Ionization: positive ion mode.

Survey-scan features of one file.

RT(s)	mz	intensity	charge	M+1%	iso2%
600	400.050	1.4e5	-	-	-
600	364.072	1.1e5	-	-	-
600	386.054	1.1e5	-	-	-
600	320.073	7.0e4	-	-	-
600	112.087	4.3e4	-	-	-
602	141.018	5.9e4	-	-	-
602	897.161	5.3e4	-	-	-
602	350.088	5.2e4	-	-	-
602	336.103	4.9e4	-	-	-
602	322.089	4.4e4	-	-	-
603	195.003	1.9e5	-	-	-
603	271.103	1.2e5	-	-	-
603	130.045	1.2e5	-	-	-
603	356.086	9.3e4	-	-	-
603	166.063	9.1e4	-	-	-
603	633.084	8.8e4	-	-	-
603	399.250	5.8e4	-	-	-
603	216.985	5.3e4	-	-	-
603	164.085	4.2e4	-	-	-
605	611.102	2.1e5	1	31	53
605	132.121	1.4e5	-	-	-
605	826.151	1.2e5	-	-	-
605	232.093	1.0e5	-	-	-
605	189.051	9.1e4	-	-	-
605	232.081	6.8e4	-	-	-
605	151.097	5.6e4	-	-	-
605	170.117	4.8e4	-	-	-
605	134.081	4.8e4	-	-	-
605	452.321	4.5e4	-	-	-
605	361.086	4.4e4	-	-	-
606	230.140	1.8e5	-	-	-
606	489.114	1.2e5	1	49	-
606	202.180	9.0e4	-	-	-
606	301.052	8.4e4	-	-	-
606	181.083	8.1e4	-	-	-
606	80.973	7.2e4	-	-	-
606	310.113	7.1e4	-	-	-
606	461.358	6.2e4	-	-	-
606	635.077	6.1e4	-	-	-
606	279.093	5.3e4	-	-	-
606	273.119	5.3e4	-	-	-
606	72.044	4.6e4	-	-	-
608	178.123	1.6e5	-	-	-
608	452.012	1.3e5	-	-	-
608	205.191	7.8e4	-	-	-
608	339.103	7.6e4	-	-	-
608	150.078	7.5e4	-	-	-
608	259.113	7.3e4	-	-	-
608	328.125	6.5e4	-	-	-
608	127.050	4.7e4	-	-	-
608	149.070	4.5e4	-	-	-
608	164.143	4.4e4	-	-	-
609	184.009	3.8e5	-	-	-
609	130.046	7.9e4	-	-	-
611	184.140	4.3e5	-	-	-
611	450.018	2.2e5	-	-	-
611	247.092	2.2e5	-	-	-
611	86.096	1.3e5	-	-	-
611	132.050	1.1e5	-	-	-
611	166.064	8.1e4	-	-	-
611	167.082	4.8e4	-	-	-
611	537.166	4.5e4	-	-	-
611	155.045	4.2e4	-	-	-
611	168.069	4.1e4	-	-	-
612	139.052	1.5e5	-	-	-
612	251.185	1.3e5	-	-	-
612	813.134	5.3e4	-	-	-
612	174.076	4.6e4	-	-	-
612	295.113	4.6e4	-	-	-
612	294.081	4.5e4	-	-	-
612	491.032	4.4e4	-	-	-
612	428.178	4.4e4	-	-	-
614	791.153	1.1e5	-	-	-
614	896.962	8.2e4	-	-	-
614	316.055	7.8e4	-	-	-
614	166.098	7.7e4	-	-	-
614	460.110	5.8e4	-	-	-
614	71.073	5.2e4	-	-	-
614	184.966	4.1e4	-	-	-
615	422.036	2.0e5	-	-	-
615	792.151	1.4e5	1	77	-
615	423.032	1.2e5	-	-	-
615	756.138	1.1e5	1	60	-
615	814.133	9.3e4	-	-	-
615	755.140	8.5e4	-	-	-
615	320.108	8.4e4	-	-	-
615	290.269	7.6e4	-	-	-
615	612.087	7.0e4	-	-	-
615	259.092	6.3e4	-	-	-
615	324.059	4.7e4	-	-	-
615	421.335	4.6e4	-	-	-
617	631.067	4.4e5	1	59	13
617	136.062	4.0e5	-	-	-
617	630.070	3.8e5	-	-	-
617	338.119	3.3e5	1	14	-
617	287.087	2.1e5	-	-	-
617	323.108	1.5e5	-	-	-
617	616.151	8.4e4	-	-	-
617	161.165	6.5e4	-	-	-
617	143.082	5.2e4	-	-	-
618	138.055	4.8e5	-	-	-
618	187.073	3.7e5	1	12	-
618	139.052	3.0e5	-	-	-
618	625.114	2.7e5	-	-	-
618	405.009	1.7e5	-	-	-
618	260.053	1.3e5	-	-	-
618	169.063	6.3e4	-	-	-
618	615.154	6.2e4	-	-	-
618	788.614	5.4e4	-	-	-
618	184.094	5.0e4	-	-	-
620	340.027	4.8e5	1	10	10
620	626.112	2.9e5	-	-	-
620	627.110	2.1e5	1	27	-
620	249.119	1.8e5	-	-	-
620	406.006	1.5e5	-	-	-
620	322.017	1.3e5	-	-	-
620	236.124	1.2e5	-	-	-
620	168.066	1.0e5	-	-	-
620	617.148	9.7e4	-	-	-
620	145.063	8.5e4	-	-	-
620	324.092	7.9e4	-	-	-
620	306.075	5.5e4	-	-	-
620	166.086	5.3e4	-	-	-
620	231.061	5.2e4	-	-	-
620	235.056	4.6e4	-	-	-
620	164.128	4.4e4	-	-	-
620	113.071	4.3e4	-	-	-
621	757.088	2.2e5	1	32	27
621	210.061	1.8e5	-	-	-
621	144.066	1.8e5	-	-	-
621	184.142	1.7e5	-	-	-
621	896.861	8.7e4	-	-	-
621	647.042	6.1e4	-	-	-
621	262.151	6.0e4	-	-	-
621	449.337	5.9e4	-	-	-
621	237.196	5.9e4	-	-	-
621	760.583	5.6e4	-	-	-
621	248.170	4.9e4	-	-	-
621	319.077	4.8e4	-	-	-
621	786.598	4.8e4	-	-	-
621	175.090	4.6e4	-	-	-
621	325.055	4.5e4	-	-	-
623	203.066	1.3e5	-	-	-
623	184.006	1.2e5	-	-	-
623	653.050	1.2e5	1	53	-
623	150.128	6.0e4	-	-	-
623	159.077	4.2e4	-	-	-
623	257.076	4.2e4	-	-	-
624	192.050	1.5e5	-	-	-
624	652.052	1.0e5	-	-	-
624	276.119	5.7e4	-	-	-
624	857.123	5.6e4	-	-	-
626	277.116	5.1e5	1	15	-
626	241.031	3.9e5	-	-	-
626	251.041	3.1e5	-	-	-
626	292.113	2.2e5	-	-	-
626	248.042	2.0e5	-	-	-
626	360.113	1.1e5	-	-	-
626	347.167	7.8e4	-	-	-
626	263.013	5.0e4	-	-	-
626	243.027	4.2e4	-	-	-
627	271.027	3.1e5	-	-	-
627	277.139	2.8e5	1	16	-
627	235.092	2.7e5	-	-	-
627	259.105	7.7e4	-	-	-
627	239.148	6.6e4	-	-	-
627	400.147	5.0e4	-	-	-
627	273.023	4.9e4	-	-	-
629	213.048	1.6e5	-	-	-
629	255.009	1.5e5	-	-	-
629	401.138	1.1e5	-	-	-
629	315.079	1.0e5	-	-	-
629	442.099	9.9e4	-	-	-
629	164.103	8.8e4	-	-	-
629	268.103	8.7e4	-	-	-
629	287.001	7.2e4	-	-	-
629	185.092	7.1e4	-	-	-
629	233.027	6.6e4	-	-	-
629	236.998	6.0e4	-	-	-
629	289.054	5.2e4	-	-	-
629	250.045	5.0e4	-	-	-
629	730.236	4.9e4	-	-	-
629	234.145	4.7e4	-	-	-
629	85.028	4.5e4	-	-	-
629	281.061	4.1e4	-	-	-
630	365.069	1.0e5	-	-	-
630	174.998	5.9e4	-	-	-
630	260.076	5.9e4	-	-	-
630	289.161	4.9e4	-	-	-
630	291.082	4.1e4	-	-	-
632	232.140	3.1e5	-	-	-
632	351.048	6.5e4	-	-	-
632	492.008	4.8e4	-	-	-
632	261.155	4.6e4	-	-	-
633	414.077	6.1e4	-	-	-
635	209.003	7.5e4	-	-	-
635	243.058	6.2e4	-	-	-
636	367.093	1.4e5	-	-	-
636	92.071	9.3e4	-	-	-
636	204.050	5.3e4	-	-	-
638	88.112	2.6e5	-	-	-
638	176.139	1.2e5	-	-	-
638	868.137	1.1e5	1	28	27
638	164.085	5.5e4	-	-	-
639	221.077	3.7e5	-	-	-
639	262.103	2.9e5	1	29	-
639	146.165	1.4e5	-	-	-
639	204.134	1.1e5	-	-	-
639	271.151	5.6e4	-	-	-
639	157.170	5.5e4	-	-	-
639	110.071	4.4e4	-	-	-
641	290.145	3.4e5	1	10	-
641	319.161	1.4e5	-	-	-
641	70.065	1.1e5	-	-	-
641	214.032	1.0e5	-	-	-
641	264.121	9.5e4	-	-	-
641	118.079	9.5e4	-	-	-
641	250.051	7.8e4	-	-	-
641	245.056	6.5e4	-	-	-
641	307.026	5.2e4	-	-	-
641	270.069	5.1e4	-	-	-
641	219.134	4.4e4	-	-	-
641	461.199	4.3e4	-	-	-
642	285.093	6.3e4	-	-	-
642	305.109	4.2e4	-	-	-
644	270.148	5.0e5	-	-	-
644	231.011	2.3e5	-	-	-
644	165.114	1.1e5	-	-	-
644	261.120	5.1e4	-	-	-
645	260.197	1.6e5	-	-	-
645	357.055	1.5e5	-	-	-
645	387.070	1.5e5	-	-	-
645	281.030	1.3e5	-	-	-
645	391.101	1.1e5	-	-	-
645	244.066	7.5e4	-	-	-
645	283.019	7.3e4	-	-	-
645	500.023	7.1e4	-	-	-
645	338.076	6.8e4	-	-	-
645	386.145	6.2e4	-	-	-
645	382.114	5.7e4	-	-	-
645	311.094	5.0e4	-	-	-
645	148.056	4.8e4	-	-	-
647	234.077	2.9e5	-	-	-
647	232.043	2.7e5	-	-	-
647	248.087	2.4e5	-	-	-
647	262.139	1.8e5	-	-	-
647	230.027	1.4e5	-	-	-
647	184.139	1.4e5	-	-	-
647	301.052	5.4e4	-	-	-
647	482.996	5.0e4	-	-	-
647	246.060	4.2e4	-	-	-
648	322.070	2.3e5	-	-	-
648	333.086	2.1e5	1	12	-
648	304.161	1.6e5	-	-	-
648	347.058	1.5e5	-	-	-
648	355.026	6.8e4	-	-	-
648	247.042	6.2e4	-	-	-
648	198.097	5.8e4	-	-	-
648	243.026	5.8e4	-	-	-
648	150.998	5.6e4	-	-	-
650	339.096	1.2e5	-	-	-
650	418.058	8.3e4	-	-	-
650	222.982	4.4e4	-	-	-
651	142.948	6.9e4	-	-	-
653	160.060	4.9e4	-	-	-
653	178.993	4.8e4	-	-	-
653	996.707	4.5e4	-	-	-
653	501.020	4.4e4	-	-	-
654	389.130	8.3e4	-	-	-
654	276.155	5.4e4	-	-	-
654	988.712	5.4e4	-	-	-
656	710.034	1.0e5	1	42	67
656	823.259	8.1e4	-	-	-
657	529.987	2.6e5	-	-	-
657	905.643	8.3e4	-	-	-
659	706.510	3.2e5	-	-	-
659	149.056	2.5e5	-	-	-
659	629.942	1.0e5	-	-	-
659	567.969	9.3e4	-	-	-
660	706.081	5.1e5	-	-	-
660	706.367	4.4e5	-	-	-
660	617.821	4.3e5	-	-	-
660	705.938	3.5e5	-	-	-
660	617.696	2.1e5	-	-	-
660	988.513	1.0e5	-	-	-
660	711.934	9.2e4	-	-	-
660	996.609	7.1e4	-	-	-
660	551.953	6.3e4	-	-	-
660	383.129	5.6e4	-	-	-
662	830.674	4.0e5	-	-	-
662	830.257	2.3e5	3	201	-
662	905.916	1.9e5	-	-	-
662	823.427	1.8e5	1	36	-
662	574.990	1.6e5	-	-	-
662	627.948	1.5e5	-	-	-
662	139.018	1.3e5	-	-	-
662	589.009	1.3e5	1	35	64
662	988.312	1.2e5	-	-	-
662	831.008	1.0e5	-	-	-
662	996.507	9.3e4	-	-	-
662	988.113	9.2e4	-	-	-
662	916.835	8.0e4	-	-	-
662	586.976	5.3e4	-	-	-
662	553.947	4.7e4	-	-	-
662	180.045	4.5e4	-	-	-
663	261.071	3.7e5	-	-	-
663	618.448	2.4e5	-	-	-
663	766.852	2.4e5	-	-	-
663	383.115	2.3e5	-	-	-
663	706.653	2.3e5	-	-	-
663	273.037	2.1e5	-	-	-
663	164.067	2.1e5	-	-	-
663	123.040	2.1e5	-	-	-
663	823.594	2.0e5	2	53	-
663	618.573	1.9e5	-	-	-
663	766.621	1.6e5	-	-	-
663	533.964	1.6e5	-	-	-
663	601.952	1.5e5	-	-	-
663	705.794	1.5e5	-	-	-
663	547.000	1.5e5	1	30	72
663	560.924	1.2e5	-	-	-
663	278.087	1.2e5	-	-	-
663	706.796	1.1e5	-	-	-
663	527.024	1.0e5	-	-	-
663	184.007	1.0e5	-	-	-
663	190.107	9.3e4	-	-	-
663	830.173	9.1e4	-	-	-
663	175.181	7.5e4	-	-	-
663	410.122	6.3e4	-	-	-
663	291.047	5.6e4	-	-	-
663	996.407	5.1e4	-	-	-
663	824.338	4.9e4	-	-	-
663	569.963	4.5e4	-	-	-
663	906.463	4.4e4	-	-	-
663	284.294	4.3e4	-	-	-
665	618.197	5.4e5	-	-	-
665	618.322	5.1e5	-	-	-
665	830.424	4.0e5	3	110	-
665	342.102	2.3e5	-	-	-
665	905.825	2.0e5	-	-	-
665	224.076	1.8e5	-	-	-
665	380.111	1.4e5	-	-	-
665	165.051	1.2e5	-	-	-
665	139.059	9.9e4	-	-	-
665	200.056	8.9e4	-	-	-
665	360.140	7.6e4	-	-	-
665	603.946	6.8e4	-	-	-
665	562.919	6.3e4	-	-	-
665	413.103	5.7e4	-	-	-
665	410.025	5.5e4	-	-	-
665	153.993	5.5e4	-	-	-
665	969.336	4.6e4	-	-	-
665	160.097	4.3e4	-	-	-
666	906.098	2.3e5	-	-	-
666	350.063	1.8e5	-	-	-
666	137.059	1.6e5	-	-	-
666	906.281	1.2e5	-	-	-
666	241.067	1.0e5	-	-	-
666	831.756	8.8e4	-	-	-
666	759.974	8.5e4	1	42	80
666	706.939	7.7e4	-	-	-
666	463.112	7.6e4	-	-	-
666	97.991	7.6e4	-	-	-
666	563.922	7.2e4	-	-	-
666	829.339	7.1e4	-	-	-
666	324.092	7.0e4	-	-	-
666	256.263	6.3e4	-	-	-
666	182.045	5.4e4	-	-	-
666	509.957	5.1e4	-	-	-
666	826.427	4.7e4	-	-	-
668	525.030	2.1e5	-	-	-
668	766.697	2.1e5	-	-	-
668	766.929	1.9e5	-	-	-
668	823.761	1.9e5	2	50	-
668	753.969	1.0e5	-	-	-
668	508.034	9.9e4	-	-	-
668	825.752	8.6e4	-	-	-
668	766.467	8.4e4	-	-	-
668	163.071	7.6e4	-	-	-
668	755.964	6.5e4	-	-	-
668	257.044	5.8e4	-	-	-
668	81.998	5.4e4	-	-	-
668	219.050	5.4e4	-	-	-
668	175.071	4.6e4	-	-	-
668	827.173	4.5e4	-	-	-
668	429.039	4.4e4	-	-	-
668	209.077	4.4e4	-	-	-
669	210.061	5.0e5	-	-	-
669	830.507	4.2e5	-	-	-
669	823.928	2.0e5	-	-	-
669	905.734	1.3e5	-	-	-
669	767.084	1.3e5	-	-	-
669	200.040	1.1e5	-	-	-
669	832.006	9.2e4	-	-	-
669	454.997	8.9e4	-	-	-
669	618.697	8.5e4	-	-	-
669	97.027	8.1e4	-	-	-
669	216.018	7.7e4	-	-	-
669	294.081	6.1e4	-	-	-
669	329.029	4.7e4	-	-	-
